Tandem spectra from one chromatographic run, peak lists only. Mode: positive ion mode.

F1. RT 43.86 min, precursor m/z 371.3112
top: 259.149. high: 128.989, 146.972, 241.082, 329.004, 355.032. mid: 195.024, 311.030, 353.157. low: 111.057, 227.126, 268.155, 268.870, 271.081, 287.090, 295.045, 313.146, 315.183, 330.108, 335.309, 339.158, 355.745.

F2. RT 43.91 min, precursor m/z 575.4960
top: 95.084, 575.495. high: 97.100, 109.100, 111.115, 121.100, 123.115, 135.115, 149.130, 237.218, 265.249. mid: 93.069, 107.084, 111.079, 137.131, 151.146, 163.146, 177.161, 219.208, 247.238. low: 91.052, 97.063, 99.079, 113.095, 125.094, 125.131, 128.951, 139.110, 153.125, 165.162, 167.142, 191.178, 324.980, 386.289, 395.454, 521.713.

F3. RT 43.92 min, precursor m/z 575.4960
top: 237.150, 265.216. high: 321.344, 501.525, 515.274, 540.314, 557.385, 558.386, 559.457. mid: 135.087, 149.125, 151.073, 163.147, 165.024, 177.143, 195.180, 219.172, 223.142, 238.171, 251.210, 257.177, 266.236, 293.296, 303.227, 322.864, 413.299, 455.255, 478.975, 490.039, 516.331, 530.361, 531.208, 539.305, 545.175, 548.058, 567.352.

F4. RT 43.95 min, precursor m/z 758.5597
top: 184.014. high: 281.078, 429.113, 503.085, 740.593. mid: 281.984, 341.091, 355.096, 504.205, 573.573, 617.708, 697.661, 699.605, 741.432. low: 221.098, 320.274, 341.986, 356.093, 415.090, 446.390, 460.418, 540.355, 557.244, 604.563, 673.364, 676.412, 688.385, 695.246, 698.629, 700.456, 702.447, 720.274, 722.328, 723.112, 736.873, 742.303.

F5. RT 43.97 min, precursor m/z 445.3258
top: 307.186, 427.482, 429.135, 436.877. high: 139.066, 141.144, 167.041, 289.179, 341.279, 428.373. mid: 85.115, 195.128, 247.115, 287.192, 297.182, 302.873, 305.280, 315.056, 329.052, 332.158, 357.187, 358.246, 360.025, 379.188, 382.257, 385.054, 387.268, 401.092, 403.346, 407.706, 409.281, 436.252. low: 327.101, 363.944, 377.120, 389.203.

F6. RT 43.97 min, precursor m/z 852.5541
top: 184.071. high: 219.171, 384.149, 416.173, 574.316, 634.339, 738.360, 792.484, 796.442. mid: 124.999, 146.980, 230.179, 241.152, 271.935, 328.089, 356.154, 360.112, 391.851, 546.257, 578.273, 602.316, 667.448, 674.041, 692.537, 710.360, 716.847, 717.366, 752.419, 764.423.

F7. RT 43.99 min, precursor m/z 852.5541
top: 634.412, 792.634, 793.682, 796.564. high: 546.336, 602.443, 765.689, 767.407, 795.544. mid: 287.072, 291.108, 375.273, 416.270, 463.373, 510.120, 522.206, 526.311, 566.504, 574.265, 593.286, 596.378, 667.757, 712.798, 738.543, 740.555, 754.628, 764.539, 766.589, 779.150, 780.516, 794.657, 797.400, 806.800, 809.586, 825.453, 834.725.

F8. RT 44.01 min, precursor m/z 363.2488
top: 247.090. high: 99.050, 148.958, 265.133, 345.297. mid: 195.130, 346.231. low: 133.032, 135.116, 169.188, 173.190, 177.116, 181.138, 215.191, 233.275, 243.243, 261.106, 277.838, 279.244, 287.193, 289.264, 292.322, 293.194, 299.276, 303.050, 303.853, 305.075, 307.187, 317.111, 321.295, 322.038, 327.318, 347.169.

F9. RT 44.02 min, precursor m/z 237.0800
top: 116.967, 195.034. mid: 134.977, 237.080. low: 152.987, 227.922.

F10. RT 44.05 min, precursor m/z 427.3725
top: 111.043, 129.053. high: 101.058. mid: 147.063, 269.206. low: 98.035, 132.076, 137.130, 144.991, 146.170, 156.194, 164.920, 166.999, 173.909, 178.997, 201.073, 209.252, 212.874, 359.855, 407.810, 410.655.

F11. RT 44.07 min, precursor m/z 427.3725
top: 269.161. high: 287.198, 409.318. mid: 111.032, 128.971. low: 141.114, 315.092, 367.127, 381.370, 410.378.

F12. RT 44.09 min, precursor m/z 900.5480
top: 640.445, 715.672, 813.609, 815.544, 873.093, 882.636. high: 371.266, 395.147, 568.127, 616.381, 619.382, 638.303, 642.305, 730.642, 732.078, 740.816, 744.019, 746.546, 768.574, 771.489, 780.588, 799.566, 800.725, 840.460, 841.483, 842.558, 843.587, 844.292, 856.572, 858.582, 864.651, 869.798, 883.688, 884.547, 898.412. mid: 423.435.

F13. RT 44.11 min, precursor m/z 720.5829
top: 184.010. high: 605.734. mid: 535.505, 702.559, 703.583. low: 185.069, 186.022, 215.263, 265.256, 343.190, 367.308, 416.381, 436.371, 462.437, 478.490, 482.466, 485.316, 496.938, 503.497, 521.583, 575.117, 606.837, 612.437, 621.361, 622.575, 633.010, 635.263, 636.139, 637.915, 644.309, 661.551, 662.406, 676.116, 684.971, 701.752, 712.064.

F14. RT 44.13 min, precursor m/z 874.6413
top: 689.693. high: 787.503, 856.637, 874.634. mid: 299.020, 524.542, 590.299, 610.480, 618.232, 646.610, 691.179, 754.821, 790.161, 815.686, 838.529, 857.547. low: 280.965, 532.196, 545.340, 546.181, 596.430, 614.611, 633.399, 634.206, 635.332, 689.009, 763.373, 776.704, 789.141, 795.537, 800.852, 803.072, 814.195, 816.469, 840.780, 860.430.

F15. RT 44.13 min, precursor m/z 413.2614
top: 156.136, 297.275, 301.137, 413.260. high: 189.013, 298.279. mid: 101.059, 111.043, 129.053, 157.139, 171.003, 174.146. low: 95.084, 109.100, 114.090, 123.115, 128.951, 135.959, 138.180, 259.788, 261.322, 282.338, 301.260, 325.236, 325.271, 326.924, 384.921.

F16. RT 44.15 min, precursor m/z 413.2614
top: 255.259, 269.230, 297.324, 301.119, 395.295. high: 129.064, 156.092, 313.184, 353.273, 355.178, 371.039, 377.228, 396.165. mid: 111.082, 157.131, 171.063, 227.281, 230.009, 273.188, 289.130, 293.140, 309.322, 325.252, 334.987, 340.288, 354.334, 357.157, 361.325, 368.183, 385.451. low: 237.209, 291.151, 311.889, 314.242, 339.313, 397.096.

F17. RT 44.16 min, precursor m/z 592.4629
top: 104.106. high: 184.071, 592.461. low: 124.998.

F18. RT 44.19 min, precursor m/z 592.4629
top: 574.499, 575.479. high: 515.576, 532.014, 533.324, 534.508, 547.453, 557.281, 584.488. mid: 133.058, 184.003, 280.301, 286.272, 313.228, 335.361, 336.392, 393.325, 398.296, 448.944, 476.829, 486.219, 487.371, 490.451, 501.452, 504.966, 505.754, 507.219, 522.183, 550.276, 551.348, 560.216, 562.490, 570.030, 576.530, 582.786, 583.626.

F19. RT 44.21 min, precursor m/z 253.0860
top: 168.982. high: 108.925, 116.966, 132.961, 195.033, 229.921. mid: 95.085, 109.100, 123.115, 126.936, 150.953, 150.972, 193.000, 196.168, 207.208, 211.029, 217.191, 235.165, 235.201, 239.916. low: 98.983, 118.142, 121.098, 135.116, 137.130, 138.991, 147.115, 159.953, 187.125, 189.161, 197.113, 211.140, 211.911, 213.845, 224.910, 227.922.

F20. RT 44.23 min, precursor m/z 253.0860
top: 192.971, 195.005, 211.074, 235.155. high: 59.063. mid: 151.080, 168.994, 197.154, 207.125, 217.251. low: 85.119, 97.113, 127.169, 137.062, 139.137, 141.128, 161.135, 171.174, 173.147, 175.105, 177.012, 183.013, 190.148, 196.165, 208.059, 225.101, 236.149, 238.249.

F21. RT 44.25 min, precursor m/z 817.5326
top: 461.279, 463.204, 758.516, 799.686. high: 479.332, 632.713, 757.643, 800.706. mid: 413.130, 423.276, 424.325, 427.305, 428.283, 462.368, 464.304, 471.374, 481.246, 482.934, 489.187, 490.542, 503.469, 513.478, 562.386, 584.781, 597.393, 598.646, 599.477, 645.755, 679.993, 683.310, 691.184, 701.539, 714.474, 732.176, 741.695, 783.664.

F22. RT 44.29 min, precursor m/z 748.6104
top: 184.014, 563.561. high: 364.323, 390.379, 607.637, 730.695. mid: 185.048, 359.267, 385.377, 663.201, 688.506, 704.498, 713.198, 731.661, 739.657. low: 185.973, 309.680, 463.556, 519.518, 532.468, 557.651, 564.618, 574.300, 601.455, 603.673, 605.601, 613.053, 625.752, 633.870, 650.654, 651.701, 685.407, 689.511, 690.699, 705.779, 729.688.

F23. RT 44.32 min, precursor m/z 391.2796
top: 148.946, 279.087. high: 113.076, 166.969, 260.974. mid: 373.272. low: 250.999, 259.033, 280.138, 333.078, 349.223.

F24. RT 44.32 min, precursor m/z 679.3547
top: 184.071. high: 133.084, 309.274. mid: 91.998, 92.002, 103.076, 118.835, 132.177, 157.130, 211.798, 211.805, 258.205, 291.229, 301.886, 307.257, 314.873, 368.748, 450.927, 525.775.

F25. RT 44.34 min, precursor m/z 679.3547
top: 662.521. high: 183.988, 309.287, 594.130, 661.456. mid: 175.003, 197.925, 279.350, 291.188, 310.246, 325.174, 353.254, 413.381, 427.236, 441.360, 479.256, 485.315, 490.295, 502.262, 525.531, 527.121, 533.693, 546.044, 562.277, 573.807, 577.649, 619.437, 620.301, 623.472, 635.266, 647.742, 649.624, 656.683, 660.673, 665.621, 670.207.

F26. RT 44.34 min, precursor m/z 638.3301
top: 184.071, 582.238. high: 185.075, 526.175. mid: 133.085, 186.076, 283.259, 311.290, 337.021, 393.081, 394.085, 525.171, 581.236. low: 102.025, 115.900, 122.926, 166.969, 171.141, 195.139, 245.952, 293.174, 338.170, 377.723, 454.523, 470.117, 612.445, 621.281, 621.311.

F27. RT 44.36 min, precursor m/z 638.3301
top: 582.261. high: 621.384. mid: 184.079, 185.077, 311.366, 526.342, 578.203, 581.250, 620.389. low: 270.033, 283.189, 323.027, 382.317, 414.263, 420.487, 428.411, 437.111, 451.387, 453.401, 494.581, 510.377, 516.342, 525.451, 527.344, 545.347, 550.234, 562.540, 573.859, 583.043, 583.733, 585.612, 602.429, 606.195, 608.512, 619.587, 629.593.

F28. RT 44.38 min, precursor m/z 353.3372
top: 285.221. high: 335.264. mid: 192.960, 265.286, 283.197, 293.131, 307.261, 317.200. low: 111.116, 123.052, 137.029, 143.142, 151.184, 156.193, 165.135, 191.162, 207.047, 222.136, 227.107, 233.286, 243.255, 247.130, 251.291, 268.730, 275.322, 277.145, 279.119, 295.102, 309.188, 310.080, 313.171, 318.117, 336.211.

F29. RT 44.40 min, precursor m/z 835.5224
top: 748.563. high: 776.630. mid: 479.278, 650.653, 747.720, 749.293, 791.672, 817.487, 826.810. low: 283.038, 303.276, 422.935, 431.044, 456.187, 505.022, 527.193, 531.376, 593.172, 597.403, 618.329, 622.204, 625.602, 628.676, 634.448, 636.454, 649.683, 673.481, 716.130, 721.993, 750.092, 761.585, 775.536, 778.077, 779.497, 792.603, 818.618.

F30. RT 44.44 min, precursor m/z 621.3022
top: 621.301. high: 271.202, 433.148, 509.178. mid: 215.140, 223.049, 279.111, 335.173, 377.086, 453.117. low: 121.099, 147.115, 159.078, 175.014, 189.162, 193.038, 197.129, 205.037, 213.161, 227.197, 228.201, 231.076, 231.171, 239.043, 241.058, 241.192, 243.171, 244.994, 281.125, 295.105, 297.120, 321.024, 351.169, 397.055, 565.239.

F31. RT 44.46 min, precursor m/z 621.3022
top: 565.288. high: 335.151, 509.200. mid: 241.166, 271.212, 279.154, 433.214, 453.269. low: 215.095, 223.003, 243.182, 295.196, 351.239, 377.197, 564.173, 603.402, 604.568.

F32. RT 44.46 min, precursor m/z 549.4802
top: 549.480. high: 95.084, 97.100, 109.100, 121.100, 123.115, 135.115. mid: 93.069, 107.084, 111.115, 137.131, 139.110, 149.130, 151.146, 211.202, 219.207, 237.218, 239.234, 265.249, 377.393. low: 97.063, 99.079, 111.079, 125.094, 125.131, 133.084, 153.126, 163.146, 165.163, 177.162, 191.177, 209.186, 221.225, 247.239, 313.268, 395.404.

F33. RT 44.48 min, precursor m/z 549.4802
top: 237.271, 265.209, 313.367, 531.368, 532.304. high: 209.172, 211.209, 219.223, 239.273, 247.311, 293.314, 489.305, 491.287, 513.380, 540.637. mid: 121.038, 123.036, 135.104, 137.092, 151.087, 221.200, 238.239, 311.375, 385.218, 395.487, 415.474, 453.056, 465.090, 471.356, 475.405, 490.264, 503.770, 504.750, 505.829, 506.661, 533.042.

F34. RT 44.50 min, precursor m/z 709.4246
top: 482.449, 483.456, 650.346, 690.955, 691.663, 692.623. high: 184.077, 262.235, 491.422, 611.481, 648.997, 651.395. mid: 295.219, 296.190, 419.193, 464.374, 501.823, 515.429, 520.276, 558.183, 563.645, 573.562, 585.635, 622.023, 633.855, 635.286, 665.461, 667.304, 672.914, 674.167, 675.529, 678.364, 681.624, 687.847, 700.260, 707.467.

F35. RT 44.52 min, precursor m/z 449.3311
top: 431.365, 449.329. high: 309.282, 389.246, 391.172, 393.181. mid: 141.168, 177.015, 239.153, 255.003, 291.210, 307.260, 308.210, 329.317, 349.691, 351.360, 363.986, 371.199, 376.936, 399.926, 406.999, 413.394, 418.354, 432.182. low: 210.996, 251.953, 273.180, 287.761, 289.318, 331.923, 335.297, 373.037, 401.420, 404.414, 417.316, 421.292.

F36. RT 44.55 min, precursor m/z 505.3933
top: 487.378. high: 193.057, 445.062, 447.391, 469.439, 488.245. mid: 121.121, 260.269, 270.007, 273.159, 293.223, 297.111, 311.080, 329.192, 345.247, 360.147, 365.868, 384.155, 385.338, 392.290, 420.131, 420.892, 425.236, 445.793, 449.245, 460.442, 462.514, 470.275, 473.144, 477.321, 495.794, 497.375. low: 233.086, 336.030, 393.820, 489.328.

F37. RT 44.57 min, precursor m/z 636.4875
top: 183.996. high: 581.298. mid: 618.444, 619.488, 627.870. low: 165.960, 299.269, 380.217, 442.827, 449.350, 506.317, 525.155, 538.476, 550.991, 576.385, 578.545, 600.525, 609.456.

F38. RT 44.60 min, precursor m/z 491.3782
top: 473.349. high: 370.967, 393.939, 395.115, 407.276, 429.123, 431.457, 446.380, 447.308, 455.409, 474.211, 482.679. mid: 207.182, 241.183, 279.188, 284.022, 313.083, 329.309, 341.052, 358.258, 375.189, 402.032, 403.077, 405.274, 406.190, 411.653, 417.222, 430.178, 433.251, 435.255, 449.424, 459.314, 461.229, 463.510, 475.080, 489.269.

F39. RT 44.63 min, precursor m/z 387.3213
top: 95.084, 109.100. high: 97.100, 105.069, 111.115, 121.063, 123.115, 137.131. mid: 125.131, 151.146, 249.254, 267.265. low: 91.053, 93.069, 99.080, 99.116, 103.053, 121.100, 135.115, 165.162, 179.176, 193.192, 207.208, 369.387, 387.317.

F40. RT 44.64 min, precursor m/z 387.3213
top: 267.256. mid: 105.068, 137.098, 249.251, 369.324. low: 81.100, 95.078, 109.060, 111.121, 123.085, 125.135, 151.167, 153.105, 165.108, 167.159, 351.375.

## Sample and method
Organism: Homo sapiens
Mass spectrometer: LTQ Orbitrap Velos
Preparation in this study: MPLEx chloroform/methanol extraction of cell monolayers; lipid (organic) phase analysed by LC-MS/MS on an LTQ Orbitrap Velos, positive mode, C18 (HSST3) column.
Sample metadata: strain: Calu-3; method: lipidomics LC-MS/MS, positive mode, C18 column, LTQ Orbitrap Velos; material: cultured lung cells, lipid extract; treatment: pandemic H1N1 influenza virus (Cal04); extract: MPLEx chloroform/methanol, organic phase (lipids); time: 0 h
Title: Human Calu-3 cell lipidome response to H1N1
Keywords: omics, lipidomics, H7N9
MassIVE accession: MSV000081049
